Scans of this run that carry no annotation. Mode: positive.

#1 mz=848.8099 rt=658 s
[575.500,100.0], [549.484,48.8], [577.515,47.3], [551.499,30.4], [603.530,7.2], [831.739,3.7], [576.508,3.4], [591.533,2.4], [574.496,2.1], [550.482,1.7], [239.236,1.5], [563.538,1.3], [263.234,1.3], [846.068,1.2], [548.472,1.1], [589.529,1.0], [547.475,1.0]

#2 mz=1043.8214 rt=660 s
[1043.810,100.0], [961.814,98.1], [195.035,50.8], [983.738,9.0], [1026.740,5.6], [983.782,4.1], [948.641,4.1], [1008.718,3.3], [923.806,3.2], [909.766,3.2], [1026.777,2.9], [867.759,2.3], [923.786,2.2], [962.667,2.2], [879.743,1.9], [143.119,1.9], [116.969,1.8], [825.801,1.6], [1026.757,1.6], [603.521,1.4], [603.556,1.4], [196.039,1.3], [885.757,1.3], [885.784,1.3], [879.721,1.3], [983.811,1.2], [983.657,1.1], [975.863,1.1]

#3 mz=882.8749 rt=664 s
[609.570,100.0], [580.535,99.7], [581.538,98.2], [608.566,74.6], [579.531,26.0], [607.562,22.3], [552.505,21.5], [553.507,19.5], [551.501,7.8], [536.546,6.1], [537.550,6.0], [809.796,4.4], [865.793,3.2], [535.540,2.6], [585.565,2.6], [637.601,2.5], [600.500,2.2]

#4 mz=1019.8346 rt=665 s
[937.815,100.0], [825.812,52.7], [1019.820,48.0], [752.724,1.1]

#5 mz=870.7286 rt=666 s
[573.486,100.0], [853.727,71.7], [599.500,39.1], [573.556,32.8], [575.492,27.2], [571.461,22.7], [835.715,16.7], [614.482,16.5], [597.474,9.2], [852.704,8.4], [578.516,8.0], [577.515,7.5], [261.224,6.1], [601.542,5.4], [588.452,5.4], [853.798,4.5], [603.517,4.4], [588.474,4.3], [575.547,4.3], [549.493,4.2], [184.075,3.9], [601.516,3.3], [597.496,3.3], [597.517,3.3], [243.195,2.8], [599.472,2.2]

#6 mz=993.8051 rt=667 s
[911.797,100.0], [993.796,36.9], [659.590,19.4], [631.560,15.5], [603.531,15.2], [685.607,12.1], [661.608,12.0], [575.503,10.4], [687.620,8.3], [601.516,5.0], [958.863,3.5], [629.538,3.2], [577.521,2.1], [941.832,2.0], [657.575,1.9], [321.323,1.7], [657.555,1.6], [265.254,1.3], [607.559,1.2], [627.526,1.2], [605.540,1.1], [910.787,1.1]

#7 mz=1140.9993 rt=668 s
[1141.002,100.0], [867.736,24.8], [841.724,20.8], [869.751,17.7], [843.736,11.9], [587.500,11.7], [575.502,7.6], [601.518,7.1], [585.483,4.9], [573.486,3.3], [589.516,3.3], [613.518,3.1], [603.531,3.0], [855.739,2.9], [577.516,2.9], [1123.982,2.6], [561.480,2.5], [599.501,2.5], [881.750,2.2], [563.503,1.6], [559.473,1.3], [884.758,1.2], [615.532,1.1], [823.715,1.0], [549.484,1.0], [1123.942,1.0], [851.739,0.9], [825.737,0.8]

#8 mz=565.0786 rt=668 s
[371.053,100.0], [195.036,24.9], [329.005,17.2], [116.968,6.2], [310.993,5.5], [268.943,3.8], [295.010,2.3], [311.002,2.1], [353.035,1.8], [118.984,1.7], [237.085,1.5]

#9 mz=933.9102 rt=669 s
[634.581,100.0], [633.579,68.5], [604.536,67.6], [632.567,53.9], [603.532,45.2], [606.551,39.9], [660.598,38.2], [636.599,36.5], [576.505,29.3], [631.563,28.7], [605.548,23.1], [575.501,18.7], [635.597,17.5], [659.596,16.8], [662.615,12.9], [916.836,11.7], [578.520,9.9], [577.518,6.2], [930.858,5.2], [661.612,5.0], [688.631,2.8], [265.253,2.6], [548.474,2.4], [550.486,1.7], [547.468,1.7], [263.238,1.6], [898.821,1.5], [549.485,1.3]

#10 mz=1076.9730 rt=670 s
[1076.971,100.0], [882.876,47.9], [549.485,25.3], [803.711,18.8], [551.499,15.4], [547.471,11.7], [523.468,10.8], [577.516,10.3], [575.500,8.0], [521.456,6.2], [881.876,5.7], [1059.937,4.9], [882.752,4.7], [777.690,3.3], [991.851,3.3], [831.744,3.3], [912.804,2.2], [805.719,1.5], [840.830,1.2], [195.037,1.1], [1029.838,0.9], [881.750,0.7], [1032.864,0.7], [775.688,0.6], [805.743,0.6], [1073.554,0.6], [999.796,0.5]

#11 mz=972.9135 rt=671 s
[673.611,100.0], [603.532,46.3], [645.579,18.8], [631.563,11.2], [659.594,9.9], [617.548,9.7], [955.859,9.1], [675.626,8.8], [589.517,6.8], [687.627,4.2], [701.643,3.7], [685.613,3.4], [575.498,3.2], [601.516,2.9], [647.596,2.6], [629.547,2.4], [657.580,2.4], [969.764,1.3]

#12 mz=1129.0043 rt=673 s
[1129.003,100.0], [855.740,50.0], [575.501,37.9], [829.724,17.2], [601.516,15.5], [573.486,14.3], [577.517,14.1], [831.738,10.1], [857.754,9.3], [1111.979,8.9], [599.500,7.6], [603.532,7.2], [549.485,4.9], [551.499,2.8], [547.470,2.1], [837.726,1.8], [883.773,1.3], [1125.380,1.1], [827.708,0.9], [263.236,0.7], [872.766,0.6], [313.272,0.5]

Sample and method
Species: Mus musculus
Sample: method: positive ion mode; genotype: db/m control; health: control; material: Sciatic Nerve
Dataset: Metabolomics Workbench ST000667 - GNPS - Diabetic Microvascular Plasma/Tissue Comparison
